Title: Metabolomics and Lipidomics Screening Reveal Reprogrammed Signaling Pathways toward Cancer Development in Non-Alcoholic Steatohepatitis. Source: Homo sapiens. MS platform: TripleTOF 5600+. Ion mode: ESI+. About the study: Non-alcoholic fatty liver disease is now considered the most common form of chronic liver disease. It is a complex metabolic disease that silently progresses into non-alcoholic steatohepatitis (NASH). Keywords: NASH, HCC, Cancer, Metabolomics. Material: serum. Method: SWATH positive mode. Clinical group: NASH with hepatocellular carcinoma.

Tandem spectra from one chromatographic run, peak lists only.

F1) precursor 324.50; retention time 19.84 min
147.079 <42%>
265.251 <23%>
277.217 <45%>
279.232 <29%>
281.246 <90%>
282.256 <31%>
283.263 <51%>
293.216 <25%>
295.229 <32%>
299.256 <30%>
300.350 <100%>
301.140 <55%>
304.299 <72%>
305.251 <24%>
307.237 <32%>
317.114 <62%>
321.135 <26%>
321.239 <38%>

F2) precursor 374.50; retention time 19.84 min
149.022 <100%>
163.077 <28%>
177.121 <32%>
191.105 <31%>
227.127 <67%>
259.156 <29%>
305.249 <33%>
319.261 <66%>
329.246 <47%>
331.260 <65%>
333.279 <31%>
343.261 <42%>
347.255 <30%>
349.274 <44%>
355.223 <32%>
358.368 <58%>
370.295 <40%>
371.296 <62%>

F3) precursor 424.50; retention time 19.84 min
133.092 <44%>
221.152 <57%>
271.151 <72%>
371.289 <51%>
373.278 <45%>
387.321 <55%>
389.337 <92%>
391.289 <61%>
393.303 <48%>
397.293 <85%>
401.313 <82%>
403.327 <80%>
407.318 <43%>
411.322 <51%>
413.268 <51%>
413.342 <100%>
414.335 <70%>
419.318 <42%>

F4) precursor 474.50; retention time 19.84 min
223.169 <39%>
315.179 <43%>
403.344 <45%>
409.307 <44%>
411.323 <51%>
413.338 <55%>
427.320 <58%>
429.335 <70%>
431.352 <66%>
441.321 <60%>
445.331 <78%>
447.345 <82%>
449.361 <56%>
458.350 <46%>
461.322 <41%>
463.341 <100%>
464.344 <62%>
465.356 <80%>

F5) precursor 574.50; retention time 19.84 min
184.072 <28%>
519.401 <51%>
520.409 <23%>
550.384 <80%>
551.386 <78%>
553.360 <38%>
555.357 <36%>
557.368 <29%>
559.396 <50%>
560.390 <23%>
562.324 <82%>
563.326 <50%>
565.345 <21%>
567.328 <100%>
568.328 <53%>
569.327 <37%>
571.341 <60%>
572.342 <36%>

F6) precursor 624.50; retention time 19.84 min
184.072 <35%>
355.069 <42%>
356.073 <18%>
601.394 <21%>
602.398 <18%>
603.410 <19%>
605.363 <38%>
607.367 <22%>
610.184 <59%>
611.185 <38%>
611.352 <100%>
612.182 <31%>
612.363 <23%>
613.337 <35%>
616.174 <19%>
617.434 <51%>
618.456 <21%>
619.396 <28%>

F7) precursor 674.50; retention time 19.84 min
184.072 <100%>
429.083 <8%>
653.429 <12%>
654.433 <9%>
655.379 <40%>
656.379 <16%>
656.491 <46%>
657.372 <12%>
657.492 <18%>
659.393 <15%>
661.398 <33%>
662.423 <15%>
663.423 <28%>
664.432 <14%>
665.431 <15%>
666.462 <16%>
667.449 <16%>
669.388 <11%>

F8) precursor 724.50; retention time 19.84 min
184.072 <83%>
654.428 <16%>
701.399 <17%>
702.537 <25%>
703.568 <38%>
704.579 <16%>
705.370 <15%>
705.575 <16%>
706.386 <15%>
709.445 <17%>
712.484 <14%>
713.497 <100%>
714.500 <47%>
715.494 <29%>
716.462 <15%>
717.521 <17%>
718.568 <18%>
722.489 <28%>

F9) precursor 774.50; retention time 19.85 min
184.073 <100%>
185.077 <12%>
577.467 <8%>
752.507 <8%>
753.476 <15%>
756.553 <35%>
757.538 <25%>
758.220 <16%>
758.574 <29%>
759.232 <13%>
759.572 <12%>
760.229 <9%>
760.584 <20%>
763.517 <10%>
766.550 <17%>
768.507 <8%>
770.505 <14%>
771.515 <9%>

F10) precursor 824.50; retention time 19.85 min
184.075 <32%>
761.463 <11%>
785.446 <7%>
803.592 <12%>
804.560 <34%>
805.553 <12%>
806.574 <100%>
807.573 <50%>
808.591 <24%>
810.593 <8%>
812.520 <12%>
814.563 <17%>
815.566 <9%>
818.510 <14%>
819.532 <8%>
820.527 <70%>
821.527 <39%>
822.542 <19%>

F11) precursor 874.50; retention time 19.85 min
565.206 <55%>
599.500 <100%>
603.535 <60%>
660.431 <59%>
850.541 <63%>
852.549 <68%>
855.545 <54%>
856.536 <80%>
861.556 <62%>
862.471 <56%>
863.582 <54%>
864.483 <64%>
864.643 <68%>
865.604 <72%>
866.566 <62%>
868.509 <96%>
869.533 <84%>
870.545 <98%>

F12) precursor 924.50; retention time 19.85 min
298.341 <46%>
517.263 <49%>
525.266 <62%>
627.530 <64%>
628.528 <62%>
629.544 <56%>
901.544 <72%>
902.546 <42%>
903.537 <81%>
904.571 <100%>
906.237 <60%>
906.667 <86%>
908.580 <42%>
911.577 <44%>
912.630 <47%>
915.496 <42%>
916.755 <42%>
922.020 <64%>

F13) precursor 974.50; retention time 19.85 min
501.290 <68%>
543.281 <54%>
664.192 <57%>
713.490 <41%>
950.676 <55%>
952.445 <58%>
952.616 <45%>
952.672 <41%>
954.632 <66%>
956.503 <100%>
958.610 <62%>
959.534 <58%>
960.511 <43%>
962.535 <60%>
965.534 <77%>
968.511 <77%>
970.609 <51%>
972.641 <51%>

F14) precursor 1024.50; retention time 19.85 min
521.304 <62%>
562.326 <81%>
563.198 <93%>
563.309 <85%>
564.328 <77%>
565.208 <100%>
581.168 <57%>
1002.931 <65%>
1003.465 <63%>
1004.408 <66%>
1006.655 <96%>
1009.598 <75%>
1010.620 <76%>
1011.633 <76%>
1012.563 <68%>
1014.500 <73%>
1016.611 <93%>
1019.491 <61%>

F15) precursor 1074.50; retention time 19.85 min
546.347 <41%>
547.227 <41%>
562.323 <55%>
1051.622 <43%>
1054.613 <52%>
1055.537 <40%>
1056.489 <50%>
1061.626 <74%>
1062.689 <100%>
1063.619 <67%>
1065.674 <50%>
1067.958 <67%>
1068.658 <76%>
1068.923 <38%>
1069.628 <57%>
1070.646 <43%>
1072.539 <62%>
1072.636 <38%>

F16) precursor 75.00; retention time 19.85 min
51.025 <4%>
53.002 <7%>
55.054 <4%>
56.048 <3%>
58.032 <3%>
58.064 <2%>
59.049 <100%>
60.045 <10%>
61.028 <15%>
65.037 <3%>
69.044 <13%>
70.061 <6%>
72.079 <3%>

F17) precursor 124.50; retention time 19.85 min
55.055 <8%>
58.065 <62%>
59.050 <36%>
59.072 <20%>
65.038 <38%>
72.082 <10%>
73.065 <12%>
77.039 <13%>
79.054 <14%>
80.026 <9%>
91.054 <11%>
100.078 <7%>
108.082 <10%>
114.093 <25%>
115.054 <12%>
118.088 <100%>
121.029 <33%>
122.097 <13%>

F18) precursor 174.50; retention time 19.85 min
73.065 <9%>
79.052 <11%>
102.089 <13%>
105.066 <9%>
120.080 <11%>
122.073 <9%>
131.082 <10%>
133.063 <12%>
135.042 <20%>
135.097 <17%>
136.100 <10%>
149.021 <53%>
152.141 <10%>
158.152 <100%>
159.072 <11%>
162.109 <15%>
163.123 <10%>
170.095 <10%>

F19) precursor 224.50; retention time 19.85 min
79.053 <14%>
91.052 <21%>
93.068 <15%>
107.083 <12%>
119.084 <13%>
121.028 <12%>
131.083 <11%>
140.998 <16%>
145.100 <15%>
149.023 <100%>
159.064 <20%>
161.133 <12%>
205.159 <80%>
206.164 <12%>
217.107 <13%>
219.173 <16%>
220.182 <34%>
222.111 <13%>

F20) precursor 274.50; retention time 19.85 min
57.068 <6%>
60.079 <3%>
71.085 <3%>
74.095 <8%>
81.069 <2%>
95.084 <2%>
121.029 <5%>
149.022 <100%>
150.026 <11%>
201.046 <3%>
205.083 <7%>
256.300 <4%>

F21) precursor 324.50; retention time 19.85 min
114.893 <21%>
147.081 <51%>
183.102 <31%>
277.216 <25%>
279.234 <21%>
281.247 <62%>
283.256 <38%>
295.226 <19%>
299.258 <49%>
300.351 <100%>
301.139 <50%>
303.235 <23%>
304.303 <58%>
307.252 <28%>
310.311 <22%>
317.114 <49%>
319.221 <34%>
321.245 <38%>

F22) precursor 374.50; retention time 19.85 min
133.094 <29%>
149.024 <94%>
163.076 <35%>
227.126 <80%>
319.265 <40%>
329.249 <30%>
331.264 <100%>
333.279 <44%>
343.264 <30%>
345.278 <29%>
347.262 <34%>
349.276 <33%>
355.231 <30%>
358.367 <71%>
363.283 <35%>
365.276 <36%>
371.249 <40%>
371.301 <60%>

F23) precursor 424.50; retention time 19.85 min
185.116 <56%>
221.152 <46%>
271.154 <76%>
357.278 <52%>
385.312 <46%>
389.339 <100%>
391.279 <46%>
397.293 <89%>
401.305 <65%>
403.332 <83%>
407.347 <45%>
409.300 <52%>
411.317 <67%>
413.337 <88%>
414.332 <60%>
415.316 <47%>
419.309 <94%>
421.327 <52%>

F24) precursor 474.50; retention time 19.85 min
223.168 <33%>
403.338 <44%>
411.325 <45%>
413.340 <45%>
427.319 <50%>
429.334 <68%>
431.350 <62%>
441.321 <54%>
445.330 <84%>
447.343 <81%>
449.357 <49%>
458.344 <40%>
459.319 <49%>
461.324 <56%>
463.341 <100%>
464.343 <43%>
465.354 <76%>
467.362 <34%>

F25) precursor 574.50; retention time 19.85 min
184.073 <29%>
519.401 <35%>
550.385 <100%>
551.390 <83%>
552.382 <23%>
553.377 <27%>
555.349 <48%>
557.374 <26%>
559.284 <26%>
559.397 <47%>
561.353 <33%>
562.324 <78%>
563.331 <55%>
567.329 <90%>
568.328 <32%>
569.320 <43%>
571.337 <62%>
572.344 <40%>

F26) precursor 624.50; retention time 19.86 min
184.074 <43%>
355.072 <54%>
601.387 <23%>
603.419 <35%>
605.357 <25%>
605.424 <25%>
610.185 <72%>
611.189 <44%>
611.362 <100%>
612.180 <41%>
612.361 <27%>
613.344 <42%>
616.179 <28%>
617.388 <27%>
617.453 <49%>
618.445 <28%>
619.404 <24%>
622.449 <28%>

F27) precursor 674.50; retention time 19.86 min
184.073 <100%>
429.090 <7%>
639.471 <7%>
653.442 <7%>
654.430 <11%>
655.386 <36%>
656.393 <10%>
656.491 <44%>
657.492 <16%>
659.397 <12%>
661.413 <32%>
662.419 <10%>
663.418 <31%>
664.442 <13%>
665.418 <16%>
666.466 <20%>
667.467 <9%>
670.450 <7%>

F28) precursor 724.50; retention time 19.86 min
184.073 <84%>
654.428 <19%>
700.414 <12%>
701.374 <12%>
703.435 <10%>
703.573 <30%>
704.578 <13%>
706.525 <11%>
709.453 <30%>
713.339 <11%>
713.499 <100%>
714.501 <42%>
715.505 <23%>
716.518 <12%>
717.543 <18%>
719.543 <13%>
720.468 <10%>
722.509 <25%>

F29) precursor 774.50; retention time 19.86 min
184.074 <100%>
577.481 <8%>
752.511 <12%>
753.484 <28%>
754.478 <13%>
754.573 <7%>
756.559 <27%>
757.546 <23%>
758.226 <14%>
758.574 <39%>
759.232 <11%>
759.580 <17%>
760.569 <10%>
766.543 <14%>
767.528 <20%>
768.458 <8%>
770.519 <14%>
772.551 <11%>

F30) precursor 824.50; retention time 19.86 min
184.074 <31%>
761.456 <11%>
804.557 <21%>
805.555 <19%>
806.567 <100%>
807.574 <64%>
808.584 <25%>
809.589 <12%>
810.562 <9%>
811.550 <10%>
812.541 <12%>
814.560 <17%>
818.504 <9%>
818.600 <9%>
819.513 <8%>
820.518 <72%>
821.528 <43%>
822.530 <18%>

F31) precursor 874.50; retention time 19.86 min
599.507 <78%>
680.392 <55%>
850.527 <69%>
851.574 <57%>
852.529 <84%>
853.528 <57%>
854.600 <66%>
855.403 <79%>
855.555 <75%>
856.546 <71%>
857.484 <100%>
858.547 <62%>
859.532 <78%>
864.623 <91%>
866.586 <62%>
869.548 <71%>
870.570 <87%>
872.594 <63%>

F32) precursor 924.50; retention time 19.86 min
509.279 <46%>
527.297 <51%>
627.536 <41%>
692.354 <41%>
901.504 <49%>
902.428 <43%>
902.562 <86%>
903.525 <46%>
905.522 <46%>
906.534 <83%>
907.562 <68%>
909.514 <43%>
911.534 <43%>
918.651 <80%>
919.600 <71%>
921.553 <100%>
922.502 <56%>
922.686 <40%>

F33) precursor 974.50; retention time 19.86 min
503.320 <100%>
519.306 <49%>
529.262 <53%>
546.350 <52%>
547.355 <52%>
550.383 <48%>
562.319 <55%>
713.482 <62%>
952.444 <53%>
952.688 <55%>
953.545 <85%>
954.582 <50%>
954.910 <74%>
959.541 <47%>
965.566 <53%>
966.677 <48%>
968.565 <48%>
969.451 <48%>

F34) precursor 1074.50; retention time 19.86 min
547.371 <69%>
713.489 <74%>
1051.672 <100%>
1053.610 <70%>
1054.566 <65%>
1054.742 <77%>
1054.927 <80%>
1056.586 <65%>
1057.674 <84%>
1059.607 <83%>
1061.599 <84%>
1062.722 <64%>
1063.557 <84%>
1067.933 <88%>
1068.947 <91%>
1069.591 <75%>
1070.838 <78%>
1072.624 <81%>

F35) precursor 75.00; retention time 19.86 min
51.026 <5%>
53.003 <15%>
53.038 <4%>
58.027 <4%>
59.050 <100%>
60.049 <6%>
60.083 <3%>
61.029 <11%>
65.041 <4%>
69.044 <13%>
70.066 <6%>

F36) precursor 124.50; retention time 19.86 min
58.065 <37%>
59.048 <65%>
59.071 <22%>
65.038 <23%>
70.063 <17%>
72.080 <14%>
73.063 <15%>
77.038 <16%>
79.056 <7%>
91.052 <8%>
93.055 <20%>
107.070 <8%>
108.081 <11%>
109.080 <10%>
118.085 <100%>
119.088 <8%>
121.029 <16%>
122.091 <16%>

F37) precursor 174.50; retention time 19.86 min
57.069 <13%>
91.055 <16%>
102.091 <14%>
125.094 <12%>
133.065 <12%>
135.045 <21%>
135.114 <12%>
149.023 <67%>
155.100 <14%>
157.087 <12%>
158.154 <100%>
159.089 <14%>
159.157 <13%>
162.120 <21%>
163.040 <13%>
163.122 <15%>
165.075 <15%>
171.146 <12%>

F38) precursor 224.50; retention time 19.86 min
93.068 <18%>
95.084 <13%>
119.082 <14%>
121.026 <15%>
121.101 <13%>
129.070 <12%>
131.082 <12%>
145.104 <13%>
149.022 <100%>
159.064 <15%>
173.087 <13%>
205.155 <82%>
207.169 <19%>
215.142 <14%>
217.101 <12%>
219.171 <13%>
220.180 <22%>
222.109 <23%>

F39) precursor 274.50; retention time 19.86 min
57.070 <3%>
74.096 <5%>
121.029 <3%>
149.024 <100%>
150.027 <12%>
205.087 <7%>
223.134 <2%>
256.301 <4%>

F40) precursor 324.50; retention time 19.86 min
112.896 <26%>
133.096 <28%>
147.079 <77%>
183.100 <33%>
223.130 <28%>
265.251 <27%>
281.247 <79%>
282.252 <27%>
283.259 <37%>
295.228 <36%>
300.355 <75%>
304.300 <100%>
307.260 <30%>
310.314 <31%>
317.117 <75%>
317.203 <28%>
319.238 <29%>
321.244 <67%>

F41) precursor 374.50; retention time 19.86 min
149.022 <94%>
227.127 <71%>
247.194 <32%>
259.170 <41%>
305.243 <37%>
319.260 <43%>
329.243 <36%>
331.261 <100%>
347.259 <47%>
349.271 <67%>
350.283 <38%>
355.232 <34%>
358.366 <54%>
365.271 <48%>
366.282 <35%>
368.315 <33%>
370.290 <53%>
371.293 <72%>

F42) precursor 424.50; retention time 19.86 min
221.152 <46%>
271.152 <68%>
373.277 <44%>
385.308 <41%>
387.323 <52%>
389.334 <100%>
391.285 <38%>
397.295 <69%>
399.309 <36%>
401.306 <55%>
403.331 <81%>
406.262 <37%>
411.317 <57%>
413.267 <43%>
413.332 <82%>
414.335 <58%>
415.306 <41%>
421.328 <44%>

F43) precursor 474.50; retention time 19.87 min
223.171 <34%>
279.231 <34%>
315.181 <33%>
403.342 <40%>
411.328 <52%>
413.344 <51%>
427.324 <42%>
429.337 <71%>
431.354 <67%>
441.322 <57%>
445.332 <77%>
447.344 <65%>
449.358 <41%>
459.325 <39%>
461.326 <59%>
463.339 <100%>
464.342 <38%>
465.356 <76%>

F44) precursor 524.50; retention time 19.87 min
184.073 <87%>
223.169 <28%>
281.054 <35%>
485.351 <42%>
487.292 <37%>
501.300 <75%>
502.305 <28%>
502.376 <32%>
503.326 <100%>
504.324 <46%>
505.343 <86%>
506.347 <48%>
507.353 <46%>
509.340 <30%>
519.307 <55%>
520.317 <29%>
521.323 <93%>
522.325 <43%>

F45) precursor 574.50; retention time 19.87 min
184.074 <34%>
519.410 <47%>
550.388 <100%>
551.391 <82%>
552.393 <24%>
553.349 <33%>
555.361 <37%>
557.380 <23%>
559.276 <21%>
559.390 <52%>
562.326 <72%>
563.338 <43%>
565.340 <25%>
567.332 <91%>
568.329 <46%>
569.327 <28%>
571.342 <55%>
572.346 <38%>

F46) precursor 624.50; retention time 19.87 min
184.073 <46%>
355.071 <59%>
602.413 <34%>
603.398 <48%>
605.418 <37%>
610.187 <92%>
611.181 <57%>
611.359 <100%>
612.183 <46%>
612.355 <44%>
613.193 <31%>
613.344 <56%>
616.177 <32%>
617.443 <65%>
618.439 <39%>
619.403 <46%>
621.419 <36%>
622.432 <29%>

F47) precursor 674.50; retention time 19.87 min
184.075 <100%>
185.078 <11%>
653.436 <15%>
654.449 <11%>
655.378 <34%>
656.492 <41%>
657.377 <13%>
657.497 <16%>
658.498 <10%>
659.403 <11%>
660.431 <8%>
661.401 <32%>
662.403 <12%>
663.419 <23%>
664.425 <21%>
665.452 <13%>
666.460 <15%>
667.463 <11%>

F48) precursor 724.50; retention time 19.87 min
184.073 <64%>
654.428 <27%>
655.427 <10%>
701.438 <12%>
701.562 <12%>
702.461 <13%>
702.545 <10%>
703.580 <20%>
704.422 <9%>
704.572 <11%>
705.437 <9%>
708.469 <17%>
709.439 <19%>
713.503 <100%>
714.498 <41%>
715.496 <25%>
716.504 <12%>
722.504 <18%>

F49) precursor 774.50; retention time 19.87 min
184.075 <100%>
185.077 <9%>
577.482 <10%>
751.496 <7%>
753.475 <16%>
754.490 <10%>
756.544 <34%>
757.564 <16%>
758.219 <7%>
758.554 <30%>
759.218 <8%>
759.569 <17%>
760.585 <14%>
767.505 <9%>
768.536 <7%>
769.554 <7%>
770.523 <15%>
771.493 <11%>

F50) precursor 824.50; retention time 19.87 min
184.073 <37%>
804.535 <26%>
805.545 <16%>
806.573 <100%>
807.570 <59%>
808.572 <23%>
809.486 <10%>
810.580 <10%>
812.539 <10%>
813.584 <8%>
814.565 <24%>
815.588 <17%>
817.614 <11%>
818.510 <10%>
819.508 <12%>
820.533 <79%>
821.532 <36%>
822.527 <22%>

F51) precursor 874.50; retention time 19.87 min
850.551 <46%>
851.539 <43%>
852.517 <46%>
855.518 <58%>
855.613 <44%>
856.536 <58%>
860.530 <65%>
860.984 <46%>
861.515 <58%>
862.529 <96%>
865.622 <41%>
869.556 <100%>
869.974 <41%>
870.501 <57%>
870.570 <54%>
871.516 <67%>
871.636 <41%>
872.553 <60%>

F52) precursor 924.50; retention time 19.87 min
627.540 <66%>
901.523 <75%>
902.572 <82%>
903.523 <69%>
906.434 <68%>
906.654 <82%>
907.554 <82%>
908.521 <72%>
908.673 <75%>
909.537 <68%>
911.591 <82%>
913.594 <86%>
914.578 <69%>
916.470 <75%>
919.499 <69%>
920.483 <79%>
921.529 <100%>
922.666 <76%>

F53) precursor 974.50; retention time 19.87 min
505.339 <36%>
509.321 <40%>
514.211 <35%>
525.343 <42%>
562.327 <65%>
952.681 <45%>
954.666 <75%>
959.453 <100%>
961.935 <48%>
962.343 <41%>
962.622 <48%>
963.492 <34%>
964.570 <41%>
966.647 <43%>
969.488 <36%>
969.571 <37%>
970.644 <36%>
970.993 <41%>

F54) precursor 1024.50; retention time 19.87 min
547.218 <59%>
562.334 <64%>
1000.665 <87%>
1002.613 <63%>
1003.595 <58%>
1004.636 <68%>
1004.715 <61%>
1012.925 <100%>
1013.536 <59%>
1013.627 <61%>
1014.547 <56%>
1015.590 <88%>
1017.288 <61%>
1018.634 <59%>
1019.607 <68%>
1019.692 <68%>
1021.339 <59%>
1022.362 <63%>

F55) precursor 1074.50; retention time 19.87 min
547.210 <70%>
562.308 <56%>
588.323 <80%>
1050.759 <73%>
1053.613 <90%>
1054.908 <93%>
1055.321 <66%>
1055.642 <100%>
1057.138 <66%>
1063.731 <64%>
1064.654 <60%>
1067.526 <57%>
1067.606 <87%>
1068.769 <67%>
1069.591 <84%>
1070.547 <87%>
1071.619 <53%>
1072.111 <60%>

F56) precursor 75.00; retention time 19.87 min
53.001 <18%>
53.037 <11%>
55.055 <5%>
57.058 <6%>
58.027 <4%>
58.061 <3%>
59.049 <100%>
60.048 <15%>
60.082 <3%>
61.028 <10%>
61.041 <5%>
65.038 <3%>
67.053 <3%>
69.044 <23%>
70.064 <16%>
72.044 <2%>
72.081 <9%>
73.064 <3%>

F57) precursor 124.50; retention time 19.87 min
55.053 <12%>
58.064 <46%>
59.048 <52%>
59.070 <24%>
65.037 <40%>
72.080 <15%>
73.063 <27%>
77.038 <10%>
79.053 <12%>
91.054 <11%>
93.060 <9%>
100.077 <9%>
108.079 <10%>
117.062 <9%>
118.084 <100%>
119.090 <9%>
121.027 <31%>
122.093 <9%>

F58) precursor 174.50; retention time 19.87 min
93.066 <14%>
105.070 <11%>
107.051 <11%>
115.059 <14%>
120.083 <17%>
135.044 <26%>
135.104 <18%>
149.023 <61%>
150.026 <24%>
151.114 <12%>
152.144 <11%>
153.154 <11%>
156.084 <22%>
158.098 <12%>
158.155 <100%>
159.159 <12%>
162.113 <24%>
163.120 <17%>

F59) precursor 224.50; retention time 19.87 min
77.038 <13%>
79.054 <12%>
81.070 <16%>
91.054 <20%>
93.070 <25%>
105.069 <15%>
107.086 <12%>
133.101 <21%>
145.102 <16%>
149.024 <100%>
159.065 <23%>
173.085 <15%>
177.127 <13%>
205.159 <90%>
207.168 <17%>
217.109 <22%>
219.177 <19%>
220.187 <29%>

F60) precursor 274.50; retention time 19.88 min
57.070 <4%>
74.096 <4%>
121.029 <3%>
149.024 <100%>
150.027 <10%>
205.085 <6%>
223.134 <2%>
256.302 <4%>

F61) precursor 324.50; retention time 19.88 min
91.054 <32%>
112.894 <42%>
147.078 <52%>
161.132 <32%>
239.194 <31%>
279.232 <44%>
281.245 <91%>
299.256 <40%>
300.355 <100%>
301.141 <79%>
304.299 <97%>
310.309 <44%>
313.222 <52%>
316.285 <32%>
317.118 <99%>
318.256 <43%>
319.228 <52%>
321.241 <62%>

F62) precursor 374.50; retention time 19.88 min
149.021 <100%>
163.073 <16%>
165.088 <15%>
167.031 <20%>
227.128 <44%>
305.248 <20%>
319.261 <19%>
331.262 <57%>
333.269 <20%>
339.284 <14%>
345.275 <14%>
349.272 <23%>
350.272 <14%>
355.260 <21%>
358.368 <22%>
363.276 <25%>
370.294 <27%>
371.294 <35%>

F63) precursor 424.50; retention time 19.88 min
133.092 <31%>
221.154 <35%>
271.152 <72%>
373.271 <37%>
375.293 <35%>
385.305 <33%>
387.325 <55%>
389.339 <100%>
391.289 <31%>
397.292 <72%>
401.314 <52%>
403.333 <71%>
411.321 <42%>
413.339 <89%>
414.335 <75%>
415.321 <48%>
419.304 <62%>
421.328 <38%>

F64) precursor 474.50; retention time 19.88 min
223.169 <32%>
403.342 <29%>
409.310 <28%>
411.323 <48%>
413.342 <37%>
427.322 <43%>
429.336 <56%>
431.352 <53%>
441.321 <41%>
445.333 <68%>
447.343 <63%>
449.358 <33%>
458.346 <31%>
459.313 <45%>
461.327 <29%>
463.339 <100%>
464.343 <35%>
465.355 <66%>

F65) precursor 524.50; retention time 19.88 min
184.074 <63%>
281.054 <31%>
485.348 <32%>
487.298 <43%>
501.302 <89%>
502.306 <23%>
502.376 <34%>
503.324 <100%>
504.327 <51%>
505.339 <82%>
506.354 <42%>
507.349 <39%>
508.362 <23%>
519.313 <80%>
519.404 <27%>
520.314 <32%>
521.325 <93%>
522.330 <33%>

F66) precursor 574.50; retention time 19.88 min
184.072 <29%>
519.400 <53%>
520.403 <24%>
550.385 <100%>
551.386 <71%>
552.392 <30%>
555.354 <34%>
557.381 <20%>
559.393 <46%>
561.311 <20%>
562.326 <49%>
563.216 <21%>
563.327 <41%>
567.328 <79%>
568.327 <32%>
569.323 <20%>
571.336 <51%>
572.354 <30%>

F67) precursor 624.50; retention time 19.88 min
184.072 <46%>
355.066 <82%>
356.071 <34%>
601.402 <36%>
603.412 <42%>
605.388 <54%>
609.456 <45%>
610.185 <100%>
611.179 <77%>
611.349 <97%>
612.179 <64%>
613.187 <44%>
613.330 <32%>
616.177 <30%>
617.402 <30%>
617.462 <29%>
618.440 <30%>
622.425 <33%>

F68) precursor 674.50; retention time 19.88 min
184.073 <100%>
185.076 <9%>
429.086 <10%>
653.432 <15%>
655.377 <24%>
656.383 <11%>
656.486 <35%>
657.381 <10%>
657.501 <16%>
659.395 <9%>
660.398 <12%>
661.396 <23%>
662.408 <10%>
663.412 <16%>
664.444 <15%>
665.428 <13%>
666.464 <18%>
667.469 <8%>

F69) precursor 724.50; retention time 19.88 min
184.073 <64%>
654.427 <18%>
655.427 <13%>
701.367 <12%>
702.472 <13%>
703.572 <30%>
704.578 <22%>
705.569 <15%>
706.496 <16%>
707.449 <18%>
709.449 <27%>
710.449 <15%>
713.499 <100%>
714.492 <48%>
715.502 <23%>
716.502 <14%>
719.586 <14%>
722.502 <22%>

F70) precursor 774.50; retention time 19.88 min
184.074 <100%>
752.538 <9%>
753.479 <30%>
754.511 <21%>
756.551 <43%>
757.551 <15%>
758.234 <9%>
758.562 <24%>
759.453 <7%>
759.574 <16%>
760.583 <17%>
763.476 <9%>
766.551 <10%>
767.496 <16%>
768.540 <8%>
770.514 <17%>
771.494 <10%>
772.506 <9%>

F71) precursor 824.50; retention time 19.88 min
184.073 <36%>
761.462 <14%>
804.548 <26%>
805.557 <11%>
806.572 <100%>
807.568 <59%>
808.574 <32%>
810.545 <10%>
811.498 <9%>
812.552 <10%>
813.550 <10%>
814.571 <13%>
815.567 <10%>
816.585 <8%>
818.518 <8%>
820.523 <62%>
821.525 <36%>
822.534 <16%>

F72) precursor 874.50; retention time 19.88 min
627.529 <48%>
851.502 <46%>
851.586 <69%>
852.582 <57%>
853.560 <43%>
854.605 <59%>
855.409 <49%>
855.544 <83%>
856.551 <67%>
857.549 <45%>
858.565 <83%>
859.536 <45%>
861.464 <45%>
861.531 <48%>
862.496 <43%>
864.616 <61%>
869.538 <100%>
872.696 <45%>

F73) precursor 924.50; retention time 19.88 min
546.359 <64%>
549.275 <59%>
604.450 <50%>
627.533 <92%>
628.542 <70%>
901.509 <51%>
901.549 <54%>
902.606 <51%>
902.758 <51%>
903.501 <66%>
906.676 <51%>
907.272 <54%>
907.503 <74%>
908.500 <76%>
908.651 <87%>
911.569 <64%>
912.580 <100%>
921.608 <67%>

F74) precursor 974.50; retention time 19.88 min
483.345 <59%>
503.315 <77%>
519.319 <57%>
525.255 <52%>
541.274 <60%>
562.327 <56%>
563.210 <54%>
952.581 <50%>
952.683 <75%>
953.627 <64%>
958.147 <73%>
959.491 <56%>
961.640 <54%>
964.621 <67%>
965.540 <50%>
966.625 <100%>
967.683 <63%>
972.664 <50%>
